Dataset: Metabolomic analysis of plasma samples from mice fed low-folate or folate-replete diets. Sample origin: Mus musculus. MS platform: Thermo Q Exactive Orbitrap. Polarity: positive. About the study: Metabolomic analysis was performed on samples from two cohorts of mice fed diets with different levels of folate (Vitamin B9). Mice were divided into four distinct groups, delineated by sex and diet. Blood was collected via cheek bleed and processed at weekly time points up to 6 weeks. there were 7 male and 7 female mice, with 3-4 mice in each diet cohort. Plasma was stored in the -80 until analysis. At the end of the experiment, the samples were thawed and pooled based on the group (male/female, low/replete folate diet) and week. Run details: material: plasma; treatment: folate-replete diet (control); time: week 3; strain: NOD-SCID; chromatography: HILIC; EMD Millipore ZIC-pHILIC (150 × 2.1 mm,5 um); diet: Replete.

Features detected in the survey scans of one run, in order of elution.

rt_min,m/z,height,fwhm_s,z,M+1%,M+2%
2.87,860.612,1.1e5,21,-,-,-
2.87,186.149,1.0e5,29,-,-,-
2.87,215.103,9.6e4,44,-,-,-
2.87,256.263,8.8e4,8,-,-,-
2.87,174.058,7.8e4,12,-,-,-
2.87,125.073,7.8e4,9,-,-,-
2.89,175.087,1.8e5,24,-,-,-
2.89,371.315,1.2e5,95,-,-,-
2.89,185.117,1.1e5,30,-,-,-
2.89,821.587,1.0e5,8,-,-,-
2.89,202.202,9.5e4,10,-,-,-
2.89,236.073,9.0e4,18,-,-,-
2.89,825.618,8.5e4,15,-,-,-
2.91,202.103,3.5e5,17,-,-,-
2.91,105.033,2.0e5,20,-,-,-
2.91,123.117,1.4e5,32,-,-,-
2.91,758.624,1.3e5,6,-,-,-
2.91,202.162,1.2e5,11,-,-,-
2.91,854.565,1.1e5,12,-,-,-
2.91,225.123,8.7e4,24,-,-,-
2.91,151.087,8.7e4,19,-,-,-
2.91,91.971,8.5e4,11,-,-,-
2.91,213.160,8.2e4,12,-,-,-
2.93,204.187,5.5e5,20,-,-,-
2.93,83.049,1.5e5,23,-,-,-
2.93,119.090,7.3e4,10,-,-,-
2.95,206.175,4.3e5,18,-,-,-
2.95,207.124,3.4e5,259,-,-,-
2.95,173.081,2.8e5,21,-,-,-
2.95,202.258,2.5e5,12,-,-,-
2.95,286.176,1.4e5,20,-,-,-
2.95,161.096,1.0e5,14,-,-,-
2.95,836.411,9.9e4,10,-,-,-
2.95,208.108,9.7e4,18,-,-,-
2.95,166.123,7.9e4,23,-,-,-
2.95,92.045,7.9e4,19,-,-,-
2.97,217.107,5.7e5,40,-,-,-
2.97,251.102,2.9e5,24,-,-,-
2.97,834.759,2.3e5,48,-,-,-
2.97,204.069,1.9e5,20,-,-,-
2.97,155.082,1.8e5,19,-,-,-
2.97,152.071,1.6e5,60,-,-,-
2.97,212.015,1.4e5,20,-,-,-
2.97,284.295,1.2e5,36,-,-,-
2.97,139.087,1.1e5,54,-,-,-
2.97,178.108,9.8e4,8,-,-,-
2.97,420.332,9.7e4,54,-,-,-
2.97,198.149,8.1e4,6,-,-,-
2.97,79.021,7.8e4,7,-,-,-
2.97,181.122,7.6e4,12,-,-,-
2.99,402.212,4.9e5,13,-,-,-
2.99,123.050,2.4e5,6,-,-,-
2.99,430.380,1.3e5,39,-,-,-
2.99,304.165,1.3e5,24,-,-,-
2.99,92.008,1.2e5,5,-,-,-
2.99,151.112,1.2e5,8,-,-,-
2.99,455.178,1.1e5,19,-,-,-
2.99,331.002,1.0e5,15,-,-,-
2.99,184.097,9.4e4,12,-,-,-
3.01,95.060,9.1e5,118,-,-,-
3.01,235.119,6.2e5,15,1,14,-
3.01,288.191,3.4e5,23,-,-,-
3.01,80.049,2.0e5,17,-,-,-
3.01,297.154,1.3e5,15,-,-,-
3.01,155.070,1.2e5,37,-,-,-
3.01,163.075,1.2e5,76,-,-,-
3.01,212.128,1.1e5,29,-,-,-
3.01,280.154,9.1e4,17,-,-,-
3.03,127.050,6.3e5,15,-,-,-
3.03,835.074,4.6e5,51,-,-,-
3.03,835.744,4.2e5,36,-,-,-
3.03,192.069,2.5e5,23,-,-,-
3.03,212.081,1.6e5,10,-,-,-
3.03,159.113,1.3e5,25,-,-,-
3.03,157.097,1.2e5,67,-,-,-
3.03,452.737,1.2e5,59,-,-,-
3.03,796.618,8.3e4,14,-,-,-
3.03,271.166,7.5e4,7,-,-,-
3.05,85.076,6.1e5,10,-,-,-
3.05,144.066,4.1e5,20,-,-,-
3.05,98.071,4.0e5,7,-,-,-
3.05,124.052,2.8e5,10,-,-,-
3.05,180.066,2.4e5,19,-,-,-
3.05,314.180,1.6e5,29,-,-,-
3.05,842.736,1.2e5,17,-,-,-
3.05,192.131,1.1e5,61,-,-,-
3.05,128.082,1.0e5,17,-,-,-
3.05,138.066,1.0e5,13,-,-,-
3.07,190.050,5.5e5,18,-,-,-
3.07,157.170,3.6e5,45,-,-,-
3.07,212.106,3.4e5,89,-,-,-
3.07,123.050,2.1e5,8,-,-,-
3.07,242.223,1.7e5,60,-,-,-
3.07,175.048,1.3e5,10,-,-,-
3.07,107.070,1.3e5,12,-,-,-
3.07,114.055,1.0e5,25,-,-,-
3.07,840.643,8.1e4,12,-,-,-
3.09,177.066,4.2e5,11,-,-,-
3.09,167.107,2.5e5,31,-,-,-
3.09,229.097,2.2e5,18,-,-,-
3.09,200.084,1.7e5,15,-,-,-
3.09,205.097,1.5e5,18,-,-,-
3.09,92.732,1.1e5,18,-,-,-
3.09,92.045,9.4e4,15,-,-,-
3.09,167.093,8.9e4,7,-,-,-
3.11,90.066,3.6e5,8,-,-,-
3.11,190.098,1.3e5,129,-,-,-
3.11,176.118,1.2e5,13,-,-,-
3.11,829.754,9.9e4,12,-,-,-
3.11,264.123,9.3e4,15,-,-,-
3.11,87.623,8.3e4,25,-,-,-
3.11,98.060,7.0e4,24,-,-,-
3.13,86.060,5.9e5,16,-,-,-
3.13,150.058,3.7e5,12,-,-,-
3.13,188.071,3.1e5,18,-,-,-
3.13,122.060,1.6e5,12,-,-,-
3.13,140.118,1.5e5,68,-,-,-
3.13,225.110,1.4e5,21,-,-,-
3.13,249.185,1.1e5,32,-,-,-
3.13,171.065,9.5e4,12,-,-,-
3.13,203.128,7.5e4,11,-,-,-
3.15,112.076,1.7e5,16,-,-,-
3.15,159.092,1.7e5,20,-,-,-
3.15,97.040,1.4e5,14,-,-,-
3.15,96.044,1.2e5,13,-,-,-
3.15,398.193,8.4e4,17,-,-,-
3.17,239.175,9.5e5,19,1,17,-
3.17,835.409,5.8e5,50,-,-,-
3.17,212.085,4.3e5,63,-,-,-
3.17,621.564,2.1e5,18,-,-,-
3.17,272.186,1.3e5,31,-,-,-
3.17,128.107,1.3e5,26,-,-,-
3.17,140.034,1.2e5,11,-,-,-
3.17,87.287,1.1e5,17,-,-,-
3.17,136.087,8.9e4,17,-,-,-
3.17,193.143,7.5e4,17,-,-,-
3.19,201.102,3.6e5,17,-,-,-
3.19,179.104,2.5e5,12,-,-,-
3.19,220.108,1.6e5,17,-,-,-
3.19,226.107,1.1e5,121,-,-,-
3.19,194.139,1.0e5,8,-,-,-
3.19,171.102,9.4e4,19,-,-,-
3.19,227.139,7.1e4,16,-,-,-
3.21,104.071,6.8e5,110,-,-,-
3.21,192.087,4.4e5,13,-,-,-
3.21,153.091,2.4e5,30,-,-,-
3.21,153.055,1.5e5,20,-,-,-
3.21,441.224,1.5e5,29,-,-,-
3.21,212.081,1.4e5,12,-,-,-
3.21,184.170,1.2e5,38,-,-,-
3.21,138.055,1.1e5,41,-,-,-
3.21,233.113,9.4e4,47,-,-,-
3.21,126.091,8.4e4,12,-,-,-
3.21,183.113,8.2e4,7,-,-,-
3.21,336.193,7.7e4,7,-,-,-
3.23,244.154,2.1e5,28,-,-,-
3.23,124.039,8.3e4,19,-,-,-
3.23,862.629,7.3e4,30,-,-,-
3.25,90.066,3.5e5,5,-,-,-
3.25,223.118,2.2e5,22,-,-,-
3.25,171.121,2.2e5,31,-,-,-
3.25,210.110,1.1e5,16,-,-,-
3.25,391.157,9.6e4,30,-,-,-
3.25,877.803,8.5e4,14,-,-,-
3.27,142.123,6.8e5,29,-,-,-
3.27,154.086,4.6e5,14,-,-,-
3.27,124.112,4.4e5,27,-,-,-
3.27,253.128,2.7e5,35,-,-,-
3.27,212.013,1.8e5,77,-,-,-
3.27,135.081,1.6e5,31,-,-,-
3.27,152.107,1.5e5,35,-,-,-
3.27,401.247,9.0e4,30,-,-,-
3.27,220.137,8.8e4,7,-,-,-
3.27,394.189,8.7e4,12,-,-,-
3.27,140.071,8.2e4,24,-,-,-
3.27,109.076,7.6e4,17,-,-,-
3.29,188.128,4.9e5,29,-,-,-
3.29,228.232,2.2e5,43,-,-,-
3.29,186.113,9.8e4,20,-,-,-
3.31,270.315,8.4e5,69,1,22,-
3.31,172.153,1.8e5,79,-,-,-
3.31,758.639,1.3e5,24,-,-,-
3.31,81.045,1.2e5,53,-,-,-
3.31,190.086,1.0e5,8,-,-,-
3.31,151.087,9.0e4,23,-,-,-
3.31,860.544,8.1e4,11,-,-,-
3.33,85.076,7.9e5,6,-,-,-
3.33,98.071,3.3e5,7,-,-,-
3.33,103.087,2.4e5,13,-,-,-
3.33,287.171,1.6e5,18,-,-,-
3.33,270.155,1.2e5,31,-,-,-
3.33,621.062,1.1e5,14,-,-,-
3.33,225.123,8.7e4,18,-,-,-
3.35,212.175,1.6e5,36,-,-,-
3.35,149.071,1.5e5,34,-,-,-
3.35,232.118,1.2e5,19,-,-,-
3.35,107.070,1.0e5,19,-,-,-
3.35,169.097,8.2e4,31,-,-,-
3.35,413.212,7.7e4,6,-,-,-
3.35,176.092,7.1e4,17,-,-,-
3.37,214.155,4.0e5,20,-,-,-
3.37,90.066,3.2e5,36,-,-,-
3.37,167.082,2.8e5,37,-,-,-
3.37,229.118,2.3e5,38,-,-,-
3.37,212.081,1.6e5,18,-,-,-
3.37,89.729,1.3e5,19,-,-,-
3.37,906.599,9.7e4,23,-,-,-
3.37,843.069,8.5e4,11,-,-,-
3.37,118.094,8.4e4,18,-,-,-
3.37,282.191,7.9e4,16,-,-,-
3.39,84.285,9.2e5,8,-,-,-
3.39,84.620,1.6e5,5,-,-,-
3.39,259.129,8.1e4,12,-,-,-
3.39,256.263,7.4e4,41,-,-,-
3.39,251.047,7.2e4,17,-,-,-
3.41,106.086,8.6e5,5,-,-,-
3.41,154.123,2.6e5,24,-,-,-
3.41,199.169,1.5e5,132,-,-,-
3.41,178.053,1.2e5,19,-,-,-
3.41,369.175,9.7e4,17,-,-,-
3.41,151.112,9.0e4,29,-,-,-
3.41,209.129,7.9e4,10,-,-,-
3.43,166.063,2.0e5,16,-,-,-
3.43,204.123,1.9e5,23,-,-,-
3.43,188.092,1.7e5,35,-,-,-
3.43,208.108,1.1e5,31,-,-,-
3.43,445.165,9.1e4,29,-,-,-
3.43,174.113,7.1e4,11,-,-,-
3.45,216.134,6.7e5,19,1,13,-
3.45,842.736,1.3e5,11,-,-,-
3.45,331.150,9.7e4,12,-,-,-
3.45,331.002,8.8e4,26,-,-,-
3.45,159.113,8.3e4,16,-,-,-
3.45,190.071,8.2e4,13,-,-,-
3.45,87.623,7.5e4,12,-,-,-
3.45,173.092,7.5e4,10,-,-,-
3.45,227.103,7.4e4,23,-,-,-
3.45,183.113,7.3e4,8,-,-,-
3.47,263.139,1.3e5,37,-,-,-
3.47,405.199,1.3e5,109,-,-,-
3.47,243.207,7.9e4,25,-,-,-
3.49,195.077,2.8e5,18,-,-,-
3.49,130.065,2.7e5,61,-,-,-
3.49,279.134,2.2e5,26,-,-,-
3.49,296.169,1.4e5,20,-,-,-
3.49,197.129,1.1e5,36,-,-,-
3.51,160.133,8.5e5,22,-,-,-
3.51,286.103,3.4e5,18,-,-,-
3.51,386.239,2.1e5,38,-,-,-
3.51,92.008,9.5e4,24,-,-,-
3.51,770.566,8.3e4,47,-,-,-
3.51,210.080,7.7e4,11,-,-,-
3.51,167.101,7.2e4,41,-,-,-
3.53,127.039,3.6e5,16,-,-,-
3.53,233.092,3.6e5,18,-,-,-
3.53,114.128,3.5e5,23,-,-,-
3.53,199.108,3.2e5,23,-,-,-
3.53,370.355,2.2e5,125,-,-,-
3.53,156.063,1.8e5,12,-,-,-
3.53,141.004,1.6e5,14,-,-,-
3.53,836.412,1.0e5,8,-,-,-
3.53,200.164,7.8e4,8,-,-,-
3.53,212.112,7.5e4,10,-,-,-
3.55,112.087,1.0e6,86,-,-,-
3.55,126.103,6.1e5,64,-,-,-
3.55,103.087,4.0e5,6,-,-,-
3.55,211.144,2.7e5,26,-,-,-
3.55,110.071,2.2e5,13,-,-,-
3.55,263.102,2.1e5,28,-,-,-
3.55,101.071,1.9e5,25,-,-,-
3.55,125.082,1.6e5,17,-,-,-
3.55,128.082,1.4e5,31,-,-,-
3.55,165.102,9.9e4,105,-,-,-
3.55,115.087,9.2e4,20,-,-,-
3.55,87.044,8.3e4,94,-,-,-
3.55,201.124,8.2e4,32,-,-,-
3.55,74.068,7.8e4,18,-,-,-
3.55,91.971,7.7e4,20,-,-,-
3.57,876.799,1.1e5,127,-,-,-
3.57,689.558,1.0e5,51,-,-,-
3.57,92.732,1.0e5,7,-,-,-
3.57,109.032,9.0e4,8,-,-,-
3.57,175.148,7.4e4,10,-,-,-
3.59,154.061,9.0e5,19,1,10,-
3.59,84.508,3.2e5,22,-,-,-
3.59,837.548,1.3e5,62,-,-,-
3.59,731.604,1.0e5,5,-,-,-
3.59,161.137,8.5e4,16,-,-,-
3.59,308.085,8.5e4,12,-,-,-
3.61,242.284,1.8e5,61,-,-,-
3.61,232.145,1.1e5,17,-,-,-
3.61,166.123,9.0e4,84,-,-,-
3.61,186.113,7.6e4,17,-,-,-
3.63,112.051,3.1e5,20,-,-,-
3.63,111.044,2.6e5,19,-,-,-
3.63,377.145,2.2e5,19,-,-,-
3.63,120.044,2.1e5,17,-,-,-
3.63,85.028,1.8e5,18,-,-,-
3.63,186.076,8.7e4,20,-,-,-
3.63,875.787,8.1e4,16,-,-,-
3.63,457.277,7.1e4,7,-,-,-
3.65,122.043,9.3e5,8,1,9,-
3.65,145.097,3.3e5,14,-,-,-
3.65,142.086,3.1e5,34,-,-,-
3.65,121.035,1.3e5,11,-,-,-
3.65,152.071,1.0e5,73,-,-,-
3.65,128.954,9.9e4,111,-,-,-
3.65,92.732,9.4e4,6,-,-,-
3.65,151.087,9.0e4,78,-,-,-
3.65,212.174,8.8e4,7,-,-,-
3.65,283.165,7.6e4,24,-,-,-
3.65,229.199,7.4e4,10,-,-,-
3.67,151.061,2.2e5,8,-,-,-
3.67,84.620,1.5e5,22,-,-,-
3.67,122.037,1.2e5,17,-,-,-
3.67,228.123,8.7e4,8,-,-,-
3.67,121.004,8.5e4,13,-,-,-
3.67,902.815,7.3e4,16,-,-,-
3.67,86.096,7.2e4,22,-,-,-
3.69,128.071,8.0e5,25,1,9,-
3.69,113.071,2.5e5,26,-,-,-
3.69,113.035,1.4e5,14,-,-,-
3.69,336.193,9.0e4,74,-,-,-
3.69,212.165,8.3e4,12,-,-,-
3.69,281.150,8.0e4,24,-,-,-
3.69,872.768,7.6e4,22,-,-,-
3.71,93.045,1.7e5,18,-,-,-
3.71,205.118,1.4e5,20,-,-,-
3.71,140.047,1.2e5,8,-,-,-
3.71,233.151,1.1e5,14,-,-,-
3.71,89.729,1.0e5,8,-,-,-
3.71,115.075,7.7e4,14,-,-,-
3.73,240.102,3.1e5,19,-,-,-
3.73,212.178,1.6e5,16,-,-,-
3.73,267.171,9.4e4,35,-,-,-
3.73,167.034,8.5e4,38,-,-,-
3.75,151.061,3.0e5,13,-,-,-
3.75,182.085,9.4e4,7,-,-,-
3.75,210.113,8.5e4,48,-,-,-
3.75,134.071,8.2e4,14,-,-,-
3.77,112.087,8.7e5,41,-,-,-
3.77,118.123,3.2e5,20,-,-,-
3.77,121.043,1.9e5,17,-,-,-
3.77,180.088,9.9e4,12,-,-,-
3.77,137.082,9.6e4,22,-,-,-
3.77,283.104,8.2e4,10,-,-,-
3.77,178.108,7.5e4,12,-,-,-
3.79,690.617,9.8e4,74,-,-,-
3.81,229.155,3.9e5,36,-,-,-
3.81,245.149,2.6e5,55,-,-,-
3.81,319.139,1.3e5,38,-,-,-
3.81,87.287,9.9e4,13,-,-,-
3.81,731.605,8.7e4,45,-,-,-
3.81,261.121,8.3e4,43,-,-,-
3.83,400.244,3.6e5,195,1,25,-
3.83,209.102,1.8e5,32,-,-,-
3.83,164.092,1.8e5,14,-,-,-
3.83,312.130,1.5e5,18,-,-,-
3.83,874.783,1.2e5,51,-,-,-
3.83,132.102,1.1e5,29,-,-,-
3.83,758.639,1.0e5,26,-,-,-
3.83,213.160,8.9e4,107,-,-,-
3.83,92.008,8.9e4,22,-,-,-
3.83,244.118,8.1e4,19,-,-,-
3.85,150.055,9.9e5,14,-,-,-
3.85,124.039,2.8e5,23,-,-,-
3.85,87.175,1.8e5,35,-,-,-
3.85,158.118,1.6e5,31,-,-,-
3.85,140.071,1.1e5,55,-,-,-
3.85,92.732,9.6e4,19,-,-,-
3.85,143.154,9.4e4,43,-,-,-
3.85,359.131,9.3e4,37,-,-,-
3.85,526.378,9.0e4,10,-,-,-
3.85,829.554,8.0e4,16,-,-,-
3.85,212.112,7.4e4,25,-,-,-
3.87,212.087,4.0e5,78,-,-,-
3.87,240.142,1.6e5,123,-,-,-
3.87,836.410,1.2e5,37,-,-,-
3.87,366.210,1.2e5,98,-,-,-
3.87,764.520,9.7e4,18,-,-,-
3.89,146.081,2.5e5,22,-,-,-
3.89,271.166,8.2e4,44,-,-,-
3.89,98.984,7.2e4,5,-,-,-
3.91,271.074,2.5e5,23,-,-,-
3.91,191.068,8.1e4,11,-,-,-
3.93,231.134,2.8e5,35,-,-,-
3.93,276.180,1.4e5,33,-,-,-
3.93,89.729,9.7e4,12,-,-,-
3.93,126.091,9.5e4,66,-,-,-
3.93,174.113,8.3e4,35,-,-,-
3.93,133.101,7.2e4,25,-,-,-
3.95,282.010,1.6e5,16,-,-,-
3.95,212.013,1.6e5,47,-,-,-
3.95,202.017,1.1e5,16,-,-,-
3.95,393.290,9.3e4,43,-,-,-
3.95,139.075,9.3e4,58,-,-,-
3.95,796.618,7.4e4,16,-,-,-
3.97,85.076,5.2e5,5,-,-,-
3.97,183.102,9.6e4,73,-,-,-
3.99,169.061,5.2e5,23,-,-,-
